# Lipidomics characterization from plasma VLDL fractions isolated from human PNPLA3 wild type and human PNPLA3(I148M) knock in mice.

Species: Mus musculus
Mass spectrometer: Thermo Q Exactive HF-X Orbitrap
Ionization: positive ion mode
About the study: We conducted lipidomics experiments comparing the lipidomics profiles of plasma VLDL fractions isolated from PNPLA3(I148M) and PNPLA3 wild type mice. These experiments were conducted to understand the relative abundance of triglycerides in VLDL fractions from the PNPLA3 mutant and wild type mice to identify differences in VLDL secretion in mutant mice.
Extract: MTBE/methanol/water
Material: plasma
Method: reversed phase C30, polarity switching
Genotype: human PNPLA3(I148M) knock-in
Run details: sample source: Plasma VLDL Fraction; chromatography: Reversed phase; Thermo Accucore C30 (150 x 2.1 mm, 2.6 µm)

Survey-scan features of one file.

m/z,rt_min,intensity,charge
384.2956,1.21,1.2e5,-
263.1490,1.21,1.2e5,-
213.0757,1.21,1.2e5,-
326.2535,1.21,1.2e5,-
234.1488,1.21,1.2e5,-
377.1685,1.21,1.1e5,-
265.1047,1.21,1.1e5,-
235.1648,1.21,1.1e5,-
362.2174,1.21,1.0e5,-
308.1704,1.21,1.0e5,-
279.1808,1.21,9.9e4,-
224.9778,1.21,9.8e4,-
293.1958,1.22,3.4e5,-
285.1672,1.22,3.1e5,-
280.2121,1.22,3.1e5,-
293.1088,1.22,2.7e5,-
279.2173,1.22,2.6e5,-
266.1963,1.22,2.5e5,-
235.1905,1.22,2.2e5,-
286.2376,1.22,2.1e5,-
221.1749,1.22,2.1e5,-
336.2018,1.22,2.0e5,-
258.2065,1.22,1.9e5,-
279.1572,1.22,1.8e5,-
293.1726,1.22,1.8e5,-
218.1905,1.22,1.8e5,-
265.2011,1.22,1.5e5,-
260.1858,1.22,1.5e5,-
208.1695,1.22,1.4e5,-
302.1960,1.22,1.4e5,-
297.1675,1.22,1.4e5,-
249.1700,1.22,1.3e5,-
288.2172,1.22,1.3e5,-
211.1692,1.22,1.3e5,-
260.1493,1.22,1.2e5,-
368.2644,1.22,1.2e5,-
206.1905,1.22,1.0e5,-
232.2061,1.22,9.6e4,-
227.1643,1.24,1.9e5,-
304.1754,1.24,1.7e5,-
272.1856,1.24,1.6e5,-
220.2061,1.24,1.1e5,-
283.1888,1.24,1.1e5,-
223.1694,1.25,2.1e5,-
309.1308,1.25,1.7e5,-
241.1797,1.25,1.7e5,-
306.2904,1.25,1.6e5,-
244.2269,1.25,1.5e5,-
304.2118,1.25,1.4e5,-
251.1637,1.25,1.4e5,-
326.1959,1.25,1.2e5,-
338.2173,1.25,9.7e4,-
310.2355,1.27,1.9e5,-
306.1911,1.27,1.7e5,-
272.2220,1.27,1.5e5,-
270.2064,1.27,1.1e5,-
211.1097,1.27,1.1e5,-
323.2196,1.27,9.8e4,-
253.1792,1.29,1.3e5,-
318.2277,1.29,1.3e5,-
271.2268,1.29,1.2e5,-
307.1884,1.29,1.1e5,-
340.2115,1.30,1.7e5,-
398.2414,1.30,1.1e5,-
312.1801,1.32,1.9e5,-
295.1529,1.33,3.4e5,1
436.3170,1.33,2.5e5,1
421.3176,1.33,1.4e5,-
255.1953,1.33,1.4e5,-
277.2011,1.34,2.1e5,-
310.1646,1.34,1.6e5,-
293.1372,1.34,1.4e5,-
313.1985,1.34,1.4e5,-
338.1958,1.34,1.3e5,-
321.2273,1.34,1.2e5,-
320.2068,1.34,1.0e5,-
338.2536,1.36,4.1e5,-
343.2093,1.36,2.1e5,-
264.2169,1.36,1.1e5,-
225.1961,1.37,2.1e5,-
294.2640,1.37,1.1e5,-
285.2051,1.37,9.8e4,-
308.2431,1.37,9.7e4,-
242.2115,1.39,1.4e5,-
388.1753,1.39,1.3e5,-
443.3347,1.40,2.9e5,-
261.0660,1.40,2.9e5,-
305.1571,1.40,2.5e5,-
228.0076,1.40,2.3e5,-
701.6194,1.40,2.0e5,-
415.3033,1.40,1.9e5,-
487.3611,1.40,1.9e5,-
429.3186,1.40,1.6e5,-
256.0869,1.40,1.6e5,-
211.1442,1.40,1.1e5,-
293.2101,1.40,1.1e5,-
223.9885,1.40,1.0e5,-
616.4908,1.40,1.0e5,-
239.1406,1.40,9.7e4,-
403.1864,1.42,2.6e5,-
237.1849,1.42,1.8e5,-
209.1537,1.43,3.1e5,-
651.2209,1.43,2.2e5,-
227.2006,1.43,1.4e5,-
260.2010,1.45,1.2e5,-
453.1633,1.45,9.7e4,-
298.2377,1.47,1.7e5,-
324.2744,1.47,1.4e5,-
242.2843,1.50,2.4e5,1
263.2006,1.50,2.1e5,-
281.2108,1.50,1.1e5,-
243.0840,1.51,1.7e5,-
303.1936,1.51,1.2e5,-
217.1625,1.51,1.2e5,-
256.2272,1.51,9.6e4,-
250.1591,1.53,2.1e5,-
307.2479,1.53,1.6e5,-
214.2530,1.54,1.8e5,-
270.2428,1.54,1.3e5,-
258.1857,1.54,9.8e4,-
230.2480,1.56,4.0e5,1
234.2217,1.56,1.1e5,-
209.1901,1.57,2.4e5,-
337.2350,1.57,1.1e5,-
271.1693,1.59,3.0e5,-
250.2166,1.59,2.1e5,-
328.1514,1.59,1.2e5,-
316.2847,1.59,1.1e5,-
268.1908,1.63,3.3e5,-
258.2217,1.63,3.1e5,1
239.2006,1.63,1.3e5,-
274.2163,1.63,1.3e5,-
289.2373,1.65,3.2e5,1
289.2161,1.65,1.5e5,-
324.2533,1.66,1.3e5,-
265.1778,1.66,1.2e5,-
287.2004,1.66,1.2e5,-
264.1745,1.68,2.7e5,-
340.1390,1.68,1.7e5,-
329.2085,1.68,1.7e5,-
307.2266,1.68,1.5e5,-
257.0993,1.69,1.4e5,-
321.2417,1.74,1.3e5,-
359.3632,1.75,1.0e5,-
248.2373,1.75,9.9e4,-
707.2834,1.77,2.2e5,1
402.2272,1.77,1.5e5,-
387.1913,1.78,2.6e5,1
416.2063,1.78,2.3e5,-
417.4051,1.78,1.8e5,-
331.2249,1.80,1.7e5,-
289.1539,1.86,2.2e5,-
326.2454,1.86,9.7e4,-
311.2093,1.87,3.7e5,1
211.1097,1.87,3.7e5,-
326.2689,1.87,3.3e5,1
330.1802,1.87,3.1e5,-
354.3003,1.87,1.7e5,-
313.1434,1.87,1.6e5,-
273.2212,1.87,1.5e5,-
265.2162,1.87,1.1e5,-
252.1959,1.87,1.1e5,-
309.2423,1.89,3.5e5,-
385.3788,1.89,1.1e5,-
316.3211,1.90,1.6e5,-
271.1150,1.92,1.4e5,-
378.3212,1.96,4.2e5,1
302.3053,1.96,2.6e5,-
269.2475,1.96,1.5e5,-
383.2042,1.96,1.2e5,-
443.4209,1.99,1.5e5,-
367.2222,1.99,1.3e5,-
209.0810,2.01,3.2e5,-
317.1148,2.01,1.6e5,-
579.2934,2.01,1.2e5,-
342.1676,2.02,3.9e5,-
205.0861,2.02,3.3e5,-
265.1435,2.02,2.9e5,-
620.4379,2.04,1.5e5,1
380.9471,2.04,1.4e5,-
300.2897,2.04,1.3e5,-
266.1473,2.04,1.1e5,-
352.2118,2.04,1.1e5,-
475.4473,2.05,4.0e5,1
273.1850,2.07,1.7e5,-
488.3586,2.08,2.2e5,-
576.4113,2.08,2.0e5,1
577.3850,2.08,1.4e5,-
398.9943,2.08,1.2e5,-
228.2687,2.08,9.7e4,-
532.3850,2.09,2.2e5,1
290.0746,2.12,1.4e5,-
388.3980,2.14,2.3e5,-
258.2792,2.14,1.5e5,-
528.4111,2.14,1.5e5,-
484.3848,2.15,2.2e5,1
444.3320,2.15,1.8e5,-
440.3586,2.17,2.3e5,1
400.3060,2.17,1.3e5,-
308.2794,2.17,1.2e5,-
